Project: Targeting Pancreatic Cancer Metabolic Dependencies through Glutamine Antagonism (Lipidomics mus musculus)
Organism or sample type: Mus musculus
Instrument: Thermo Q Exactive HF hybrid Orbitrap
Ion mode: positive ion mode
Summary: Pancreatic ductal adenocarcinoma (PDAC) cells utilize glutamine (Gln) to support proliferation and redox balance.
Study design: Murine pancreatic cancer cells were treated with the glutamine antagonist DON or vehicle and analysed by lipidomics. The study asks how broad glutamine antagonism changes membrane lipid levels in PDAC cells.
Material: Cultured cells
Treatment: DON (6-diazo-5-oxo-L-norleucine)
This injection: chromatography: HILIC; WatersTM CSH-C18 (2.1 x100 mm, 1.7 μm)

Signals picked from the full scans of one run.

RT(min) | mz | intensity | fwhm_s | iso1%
8.92 | 764.544 | 3.9e4 | 14 | 46
8.92 | 662.512 | 3.4e4 | 9 | 52
8.92 | 869.515 | 1.2e4 | 9 | -
8.94 | 589.461 | 7.9e4 | 29 | 38
8.94 | 808.520 | 4.4e4 | 8 | 50
8.94 | 861.549 | 2.1e4 | 14 | 47
8.94 | 864.560 | 1.9e4 | 9 | 48
8.94 | 781.500 | 1.7e4 | 9 | -
8.94 | 587.503 | 1.6e4 | 8 | -
8.96 | 531.408 | 1.4e5 | 26 | 31
8.96 | 553.390 | 6.0e4 | 27 | -
8.96 | 883.531 | 3.7e4 | 16 | 57
8.96 | 601.519 | 3.0e4 | 14 | 46
8.96 | 843.490 | 1.8e4 | 9 | 43
8.96 | 462.146 | 1.6e4 | 10 | -
8.96 | 821.509 | 1.3e4 | 8 | 61
8.99 | 738.544 | 3.4e4 | 8 | 44
9.01 | 716.523 | 5.2e4 | 13 | 45
9.01 | 769.499 | 2.3e4 | 14 | 45
9.01 | 782.590 | 1.2e4 | 7 | 47
9.03 | 878.576 | 6.2e4 | 14 | 47
9.03 | 791.481 | 1.6e4 | 13 | -
9.05 | 811.482 | 8.5e4 | 9 | 43
9.05 | 905.513 | 2.0e4 | 16 | -
9.05 | 824.472 | 1.8e4 | 9 | 48
9.05 | 869.441 | 1.4e4 | 9 | 33
9.05 | 896.460 | 1.2e4 | 9 | -
9.07 | 808.507 | 2.9e4 | 7 | 48
9.07 | 784.463 | 2.9e4 | 9 | 49
9.07 | 846.454 | 2.7e4 | 10 | 41
9.07 | 742.478 | 1.9e4 | 7 | 45
9.07 | 953.414 | 1.3e4 | 4 | 91
9.09 | 792.554 | 1.3e4 | 7 | -
9.12 | 626.216 | 1.2e4 | 23 | 50
9.14 | 774.565 | 1.2e4 | 12 | -
9.16 | 688.528 | 2.8e4 | 12 | 41
9.16 | 742.538 | 1.6e4 | 13 | 46
9.18 | 890.576 | 2.0e4 | 7 | 53
9.20 | 902.576 | 1.0e5 | 8 | 55
9.20 | 907.531 | 7.1e4 | 8 | 51
9.20 | 625.519 | 4.8e4 | 8 | 34
9.20 | 929.513 | 4.5e4 | 8 | 36
9.20 | 885.549 | 3.1e4 | 7 | 43
9.22 | 776.520 | 3.9e4 | 8 | 44
9.22 | 852.560 | 2.4e4 | 18 | 37
9.22 | 553.894 | 1.7e4 | 16 | -
9.22 | 1014.490 | 1.2e4 | 7 | -
9.25 | 764.560 | 2.1e4 | 9 | 63
9.25 | 570.547 | 1.4e4 | 8 | -
9.27 | 794.533 | 2.3e4 | 9 | 54
9.29 | 701.560 | 1.2e5 | 9 | 47
9.31 | 723.541 | 3.2e4 | 9 | 47
9.31 | 738.564 | 2.6e4 | 8 | 51
9.33 | 883.531 | 4.6e4 | 9 | 55
9.33 | 586.556 | 2.2e4 | 9 | 40
9.35 | 878.575 | 7.6e4 | 8 | 57
9.35 | 601.519 | 4.4e4 | 8 | 43
9.35 | 905.513 | 2.8e4 | 8 | 50
9.35 | 861.549 | 2.5e4 | 9 | 51
9.35 | 766.560 | 2.1e4 | 8 | 54
9.35 | 771.515 | 1.7e4 | 9 | 60
9.35 | 749.533 | 1.6e4 | 8 | -
9.38 | 351.250 | 4.3e4 | 16 | -
9.38 | 456.192 | 3.7e4 | 17 | -
9.38 | 360.310 | 3.3e4 | 64 | 23
9.40 | 491.260 | 1.2e5 | 17 | 26
9.40 | 837.498 | 6.0e4 | 8 | 46
9.40 | 810.478 | 2.5e4 | 8 | -
9.40 | 834.523 | 2.3e4 | 9 | 40
9.40 | 768.493 | 1.4e4 | 10 | -
9.40 | 850.488 | 1.4e4 | 8 | 43
9.40 | 699.256 | 1.3e4 | 40 | 65
9.40 | 828.505 | 1.3e4 | 9 | -
9.42 | 872.469 | 2.1e4 | 9 | 66
9.42 | 728.525 | 2.1e4 | 9 | 46
9.42 | 638.476 | 1.6e4 | 13 | 50
9.42 | 365.266 | 1.4e4 | 35 | -
9.44 | 516.426 | 8.7e4 | 8 | 31
9.44 | 612.571 | 8.7e4 | 9 | 44
9.44 | 514.534 | 2.7e4 | 9 | 38
9.44 | 521.381 | 1.7e4 | 8 | -
9.44 | 808.585 | 1.4e4 | 7 | -
9.44 | 810.529 | 1.4e4 | 12 | -
9.46 | 762.507 | 4.6e4 | 8 | 48
9.46 | 383.330 | 3.5e4 | 8 | 29
9.49 | 356.291 | 1.7e4 | 406 | -
9.51 | 677.559 | 9.6e4 | 8 | 42
9.51 | 755.557 | 2.7e4 | 8 | -
9.51 | 530.454 | 1.8e4 | 8 | 44
9.51 | 852.559 | 1.7e4 | 6 | 37
9.51 | 830.569 | 1.6e4 | 16 | 60
9.51 | 490.462 | 1.2e4 | 6 | -
9.53 | 699.541 | 2.5e4 | 8 | 43
9.53 | 887.513 | 1.6e4 | 6 | -
9.53 | 533.414 | 1.2e4 | 53 | -
9.55 | 555.889 | 8.8e4 | 16 | -
9.55 | 597.936 | 8.5e4 | 14 | -
9.55 | 802.535 | 5.7e4 | 9 | 49
9.55 | 533.884 | 4.9e4 | 9 | -
9.55 | 578.905 | 4.3e4 | 17 | 24
9.55 | 593.905 | 1.6e4 | 12 | -
9.55 | 574.911 | 1.4e4 | 10 | -
9.55 | 760.512 | 1.3e4 | 10 | 55
9.57 | 692.522 | 6.3e4 | 10 | 54
9.57 | 890.575 | 4.6e4 | 9 | 57
9.57 | 613.519 | 2.2e4 | 8 | 35
9.57 | 742.538 | 1.7e4 | 10 | -
9.57 | 873.549 | 1.5e4 | 6 | -
9.59 | 553.390 | 8.3e4 | 64 | 36
9.59 | 904.591 | 6.6e4 | 9 | 51
9.59 | 535.883 | 4.3e4 | 10 | -
9.59 | 909.546 | 4.2e4 | 9 | 54
9.59 | 627.535 | 3.2e4 | 9 | 41
9.59 | 895.531 | 3.1e4 | 8 | 47
9.59 | 931.528 | 2.2e4 | 9 | 56
9.59 | 887.564 | 1.8e4 | 12 | 62
9.59 | 786.528 | 1.8e4 | 14 | 57
9.59 | 917.512 | 1.6e4 | 6 | 53
9.59 | 569.363 | 1.3e4 | 48 | -
9.62 | 589.461 | 1.2e5 | 61 | 34
9.62 | 866.575 | 2.5e4 | 9 | 36
9.62 | 554.905 | 2.3e4 | 19 | -
9.62 | 871.530 | 1.6e4 | 9 | 41
9.62 | 748.512 | 1.3e4 | 9 | -
9.64 | 465.441 | 1.5e5 | 6 | 28
9.64 | 845.554 | 5.6e4 | 8 | 46
9.64 | 523.494 | 5.4e4 | 8 | 29
9.64 | 867.536 | 3.4e4 | 8 | 50
9.64 | 585.524 | 2.1e4 | 8 | 59
9.64 | 889.517 | 2.0e4 | 8 | 39
9.64 | 862.580 | 1.8e4 | 8 | 66
9.64 | 716.523 | 1.8e4 | 9 | 58
9.64 | 552.546 | 1.3e4 | 8 | -
9.68 | 792.575 | 1.2e5 | 10 | 46
9.68 | 797.530 | 1.0e5 | 10 | 41
9.68 | 806.569 | 6.7e4 | 9 | 60
9.68 | 775.548 | 6.0e4 | 10 | 44
9.68 | 819.512 | 5.0e4 | 14 | 57
9.68 | 626.216 | 2.0e4 | 37 | 51
9.68 | 904.490 | 1.5e4 | 12 | 54
9.70 | 764.580 | 1.6e4 | 10 | 43
9.70 | 662.476 | 1.2e4 | 10 | 54
9.70 | 757.537 | 1.2e4 | 14 | 58
9.72 | 708.554 | 7.1e4 | 8 | 43
9.72 | 664.491 | 4.3e4 | 17 | 40
9.72 | 549.488 | 1.5e4 | 17 | 52
9.75 | 714.543 | 1.6e4 | 12 | 59
9.75 | 669.447 | 1.4e4 | 16 | -
9.77 | 733.547 | 2.9e4 | 18 | 22
9.77 | 838.501 | 1.7e4 | 18 | -
9.77 | 834.524 | 1.6e4 | 10 | -
9.79 | 688.528 | 3.2e4 | 14 | 45
9.79 | 754.524 | 1.7e4 | 8 | -
9.79 | 720.518 | 1.5e4 | 10 | -
9.83 | 893.551 | 1.2e5 | 10 | 51
9.83 | 888.596 | 8.7e4 | 10 | 52
9.83 | 611.540 | 8.5e4 | 10 | 46
9.83 | 915.533 | 6.4e4 | 10 | 60
9.83 | 1000.511 | 2.1e4 | 9 | 48
9.83 | 564.429 | 1.5e4 | 33 | -
9.83 | 618.513 | 1.4e4 | 64 | -
9.85 | 742.538 | 2.1e4 | 13 | 51
9.88 | 704.578 | 2.9e4 | 14 | -
9.88 | 712.491 | 1.5e4 | 8 | -
9.90 | 711.541 | 6.3e4 | 8 | 45
9.90 | 718.538 | 5.2e4 | 14 | 41
9.90 | 725.557 | 1.7e4 | 14 | 41
9.90 | 796.519 | 1.4e4 | 8 | -
9.92 | 850.251 | 3.9e4 | 8 | 68
9.92 | 891.278 | 2.0e4 | 8 | 73
9.92 | 601.519 | 2.0e4 | 8 | -
9.94 | 734.569 | 3.5e4 | 10 | 42
9.94 | 878.575 | 3.3e4 | 9 | 57
9.94 | 883.530 | 2.5e4 | 8 | -
9.94 | 662.512 | 2.4e4 | 9 | 46
9.96 | 703.575 | 6.3e4 | 14 | -
9.96 | 778.536 | 5.3e4 | 14 | 46
9.96 | 814.595 | 1.6e4 | 8 | 44
9.96 | 723.588 | 1.3e4 | 6 | -
9.96 | 863.513 | 1.2e4 | 13 | 65
10.01 | 764.559 | 5.4e4 | 8 | 51
10.01 | 690.508 | 3.8e4 | 14 | 41
10.01 | 695.462 | 1.6e4 | 18 | 33
10.05 | 688.491 | 7.4e4 | 8 | 32
10.05 | 726.505 | 4.7e4 | 10 | 47
10.05 | 710.473 | 1.2e4 | 10 | 57
10.07 | 714.505 | 3.1e4 | 9 | 48
10.09 | 714.544 | 2.6e4 | 10 | 52
10.11 | 463.332 | 9.1e4 | 8 | 27
10.16 | 802.536 | 2.7e4 | 8 | 49
10.18 | 738.507 | 1.5e5 | 8 | 40
10.18 | 879.579 | 7.1e4 | 12 | -
10.18 | 786.528 | 2.1e4 | 9 | 57
10.18 | 832.585 | 2.1e4 | 8 | 53
10.20 | 760.489 | 3.2e4 | 8 | 44
10.20 | 955.528 | 3.0e4 | 9 | 57
10.20 | 911.564 | 2.6e4 | 8 | 53
10.20 | 768.554 | 1.9e4 | 13 | 52
10.20 | 782.470 | 1.6e4 | 10 | 50
10.22 | 928.591 | 9.7e4 | 8 | 56
10.22 | 601.519 | 8.0e4 | 13 | 49
10.22 | 933.546 | 6.0e4 | 8 | 53
10.22 | 651.535 | 3.7e4 | 8 | 57
10.22 | 990.490 | 1.6e4 | 13 | 39
10.24 | 878.575 | 1.3e5 | 13 | -
10.24 | 883.531 | 8.7e4 | 14 | 53
10.24 | 703.575 | 5.0e4 | 9 | 38
10.24 | 861.549 | 4.4e4 | 13 | 53
10.24 | 880.582 | 2.3e4 | 12 | 28
10.27 | 905.512 | 4.7e4 | 13 | 49
10.29 | 537.879 | 1.6e5 | 7 | 18
10.29 | 555.889 | 7.6e4 | 7 | 18
10.29 | 597.936 | 7.3e4 | 7 | -
10.29 | 578.905 | 3.8e4 | 7 | 18
10.29 | 535.883 | 3.2e4 | 8 | -
10.29 | 554.905 | 2.7e4 | 5 | -
10.29 | 676.528 | 2.2e4 | 10 | 45
10.31 | 790.574 | 4.1e4 | 9 | 54
10.31 | 686.510 | 3.5e4 | 9 | 34
10.31 | 468.441 | 2.4e4 | 9 | 34
10.33 | 734.569 | 4.6e4 | 8 | 42
10.33 | 593.906 | 1.6e4 | 7 | -
10.33 | 574.911 | 1.4e4 | 7 | -
10.33 | 738.543 | 1.4e4 | 9 | 52
10.33 | 715.575 | 1.2e4 | 9 | -
10.37 | 394.404 | 2.8e4 | 8 | 27
10.37 | 752.559 | 1.4e4 | 10 | 63
10.40 | 825.498 | 1.3e4 | 12 | 56
10.40 | 740.559 | 1.2e4 | 10 | 40
10.42 | 740.520 | 6.1e4 | 10 | 50
10.42 | 828.551 | 2.3e4 | 13 | -
10.44 | 904.591 | 1.5e5 | 10 | 50
10.44 | 909.546 | 9.1e4 | 8 | 52
10.44 | 627.535 | 6.8e4 | 10 | 51
10.44 | 931.528 | 4.6e4 | 10 | 55
10.44 | 887.565 | 3.8e4 | 12 | 54
10.46 | 1016.506 | 1.3e4 | 8 | 51
10.48 | 858.526 | 4.9e4 | 9 | -
10.48 | 880.508 | 3.3e4 | 9 | -
10.48 | 578.905 | 3.2e4 | 8 | -
10.48 | 593.906 | 2.1e4 | 5 | -
10.48 | 688.492 | 2.0e4 | 12 | -
10.48 | 554.906 | 1.9e4 | 7 | -
10.48 | 593.942 | 1.7e4 | 5 | -
10.48 | 598.939 | 1.4e4 | 10 | -
10.48 | 574.911 | 1.3e4 | 4 | -
10.48 | 553.894 | 1.3e4 | 7 | -
10.50 | 702.544 | 1.8e4 | 10 | 37
10.57 | 688.528 | 2.0e4 | 26 | 44
10.59 | 768.554 | 4.4e4 | 9 | 51
10.59 | 760.585 | 2.7e4 | 10 | 45
10.59 | 778.575 | 1.4e4 | 9 | 42
10.66 | 881.513 | 1.0e5 | 10 | 45
10.66 | 838.552 | 4.8e4 | 12 | 32
10.66 | 966.490 | 3.4e4 | 12 | 52
10.66 | 979.480 | 1.5e4 | 13 | 46
10.66 | 892.591 | 1.5e4 | 9 | 43
10.66 | 875.495 | 1.2e4 | 12 | 62
10.68 | 712.525 | 3.7e4 | 16 | 38
10.68 | 1001.462 | 1.5e4 | 10 | 52
10.68 | 939.472 | 1.3e4 | 9 | 43
10.70 | 782.569 | 1.6e5 | 10 | 47
10.70 | 714.544 | 3.4e4 | 9 | 50
10.72 | 734.569 | 4.7e4 | 10 | 45
10.72 | 804.551 | 1.7e4 | 9 | 48
10.77 | 766.535 | 3.9e4 | 10 | 51
10.77 | 714.507 | 1.4e4 | 16 | 51
10.79 | 593.942 | 1.7e5 | 5 | -
10.79 | 574.911 | 1.3e5 | 5 | -
10.79 | 578.905 | 1.2e5 | 5 | -
10.79 | 554.905 | 6.5e4 | 9 | -
10.79 | 537.915 | 5.9e4 | 5 | -
10.79 | 553.894 | 4.3e4 | 7 | -
10.79 | 619.918 | 3.0e4 | 7 | -
10.79 | 595.942 | 2.8e4 | 7 | -
10.81 | 722.512 | 3.0e4 | 9 | 49
10.83 | 887.552 | 2.5e4 | 5 | -
10.83 | 762.543 | 1.8e4 | 6 | 54
10.83 | 1027.478 | 1.5e4 | 18 | -
10.83 | 738.507 | 1.3e4 | 9 | 56
10.90 | 740.520 | 2.5e4 | 21 | 49
10.92 | 794.569 | 4.5e4 | 9 | 58
10.92 | 1074.463 | 1.9e4 | 8 | 44
10.92 | 1073.460 | 1.2e4 | 8 | -
10.94 | 626.546 | 5.8e4 | 8 | -
10.94 | 1016.505 | 5.2e4 | 9 | 58
10.94 | 691.574 | 4.9e4 | 8 | 33
10.94 | 703.575 | 4.2e4 | 9 | 39
10.94 | 992.506 | 3.6e4 | 17 | 54
10.94 | 369.351 | 3.2e4 | 9 | 30
10.94 | 1051.477 | 2.6e4 | 9 | 59
10.94 | 523.375 | 1.8e4 | 8 | -
10.94 | 713.557 | 1.7e4 | 8 | -
10.94 | 1050.464 | 1.3e4 | 17 | -
10.94 | 725.556 | 1.2e4 | 6 | -
10.96 | 907.528 | 1.6e5 | 14 | 52
10.96 | 568.493 | 6.0e4 | 8 | 36
10.96 | 925.512 | 3.6e4 | 9 | 45
10.96 | 1029.497 | 3.1e4 | 9 | 65
10.96 | 901.511 | 2.5e4 | 13 | 40
10.96 | 989.486 | 2.0e4 | 9 | 69
10.96 | 760.585 | 1.9e4 | 10 | 44
10.96 | 1772.101 | 1.8e4 | 6 | 65
10.96 | 965.486 | 1.7e4 | 14 | -
10.96 | 1013.531 | 1.7e4 | 9 | 69
10.96 | 1816.065 | 1.6e4 | 4 | 86
10.96 | 989.531 | 1.4e4 | 15 | 41
10.96 | 667.527 | 1.4e4 | 9 | -
10.96 | 590.475 | 1.3e4 | 8 | -
10.96 | 1794.084 | 1.2e4 | 6 | 138
10.96 | 1010.487 | 1.2e4 | 10 | -
10.98 | 597.936 | 1.0e5 | 5 | -
10.98 | 555.889 | 8.6e4 | 6 | -
10.98 | 533.884 | 7.9e4 | 8 | -
10.98 | 578.905 | 5.1e4 | 8 | -
10.98 | 593.942 | 3.4e4 | 10 | -
10.98 | 537.915 | 3.0e4 | 6 | -
10.98 | 574.911 | 2.4e4 | 6 | -
10.98 | 1005.496 | 2.0e4 | 17 | 57
10.98 | 593.905 | 1.9e4 | 8 | -
10.98 | 636.496 | 1.8e4 | 6 | -
10.98 | 553.894 | 1.7e4 | 9 | -
10.98 | 595.931 | 1.5e4 | 9 | -
10.98 | 688.528 | 1.5e4 | 8 | 36
10.98 | 595.941 | 1.4e4 | 11 | -
10.98 | 619.919 | 1.4e4 | 10 | -
10.98 | 947.501 | 1.3e4 | 8 | 62
11.00 | 778.535 | 3.6e4 | 11 | 51
11.00 | 714.544 | 2.9e4 | 9 | 39
11.00 | 854.575 | 2.5e4 | 8 | -
11.00 | 837.549 | 1.4e4 | 10 | -
11.00 | 881.513 | 1.2e4 | 8 | -
11.02 | 784.510 | 9.8e4 | 10 | 46
11.02 | 806.491 | 4.9e4 | 10 | 39
11.02 | 859.530 | 1.7e4 | 8 | -
11.04 | 930.607 | 7.0e4 | 9 | 62
11.04 | 935.562 | 3.7e4 | 9 | 51
11.04 | 653.550 | 2.9e4 | 9 | 40
11.04 | 752.520 | 2.5e4 | 9 | 42
11.04 | 957.544 | 2.3e4 | 7 | 49
11.04 | 913.580 | 1.8e4 | 9 | 65
11.04 | 891.470 | 1.6e4 | 12 | -
11.06 | 806.570 | 3.5e4 | 9 | -
11.09 | 706.538 | 2.2e4 | 10 | 44
11.09 | 748.528 | 1.3e4 | 10 | -
11.11 | 766.575 | 1.6e5 | 9 | 50
11.13 | 832.507 | 4.8e4 | 16 | 40
11.13 | 764.521 | 3.7e4 | 9 | 57
11.13 | 854.490 | 1.4e4 | 13 | 42
11.17 | 696.497 | 1.7e4 | 8 | 53
11.20 | 859.531 | 1.5e4 | 8 | -
11.20 | 855.579 | 1.3e4 | 8 | -
11.22 | 577.519 | 1.0e5 | 16 | 36
11.22 | 771.515 | 6.1e4 | 12 | 46
11.22 | 878.473 | 1.2e4 | 7 | -
11.24 | 812.544 | 1.3e5 | 9 | 49
11.24 | 766.559 | 9.3e4 | 17 | 40
11.24 | 793.496 | 3.6e4 | 14 | 42
11.24 | 792.590 | 3.4e4 | 8 | 47
11.24 | 749.533 | 2.9e4 | 9 | 39
11.24 | 856.508 | 2.4e4 | 8 | 44
11.26 | 834.527 | 4.1e4 | 8 | 43
11.26 | 714.507 | 1.9e4 | 12 | 52
11.28 | 678.543 | 2.4e4 | 9 | 43
11.30 | 702.544 | 2.3e4 | 9 | -
11.33 | 688.528 | 7.5e4 | 9 | 37
11.33 | 828.551 | 3.6e4 | 9 | 56
11.33 | 804.551 | 3.5e4 | 18 | 43
11.35 | 764.558 | 1.1e5 | 8 | 47
11.35 | 838.559 | 8.2e4 | 9 | 60
11.35 | 880.591 | 8.0e4 | 17 | 58
11.35 | 603.535 | 6.4e4 | 21 | -
11.35 | 863.564 | 2.9e4 | 17 | 60
11.35 | 930.484 | 1.8e4 | 10 | -
11.35 | 710.509 | 1.2e4 | 6 | -
11.37 | 845.505 | 8.8e4 | 10 | 45
11.37 | 778.535 | 3.7e4 | 14 | 52
11.37 | 860.541 | 2.5e4 | 8 | 60
11.37 | 754.535 | 2.5e4 | 10 | 65
11.37 | 892.537 | 2.3e4 | 9 | -
11.37 | 889.562 | 1.9e4 | 10 | 56
11.37 | 777.498 | 1.5e4 | 8 | -
11.37 | 826.005 | 1.5e4 | 6 | 123
11.39 | 741.530 | 1.3e5 | 8 | 45
11.39 | 726.058 | 1.2e5 | 8 | -
11.39 | 783.515 | 9.8e4 | 10 | 44
11.39 | 823.524 | 9.2e4 | 9 | 38
11.39 | 801.542 | 4.9e4 | 9 | 44
11.39 | 768.045 | 4.8e4 | 6 | 71
11.39 | 1428.123 | 3.7e4 | 5 | 96
11.39 | 722.548 | 3.4e4 | 6 | 61
11.39 | 1076.840 | 3.2e4 | 6 | 156
11.39 | 839.011 | 2.2e4 | 8 | 83
11.39 | 883.546 | 2.2e4 | 8 | 47
11.39 | 804.518 | 2.1e4 | 9 | 45
11.39 | 702.577 | 2.1e4 | 8 | -
11.39 | 1119.329 | 2.0e4 | 5 | 134
11.39 | 785.532 | 1.9e4 | 6 | 139
11.39 | 761.628 | 1.7e4 | 8 | -
11.39 | 783.024 | 1.6e4 | 9 | -
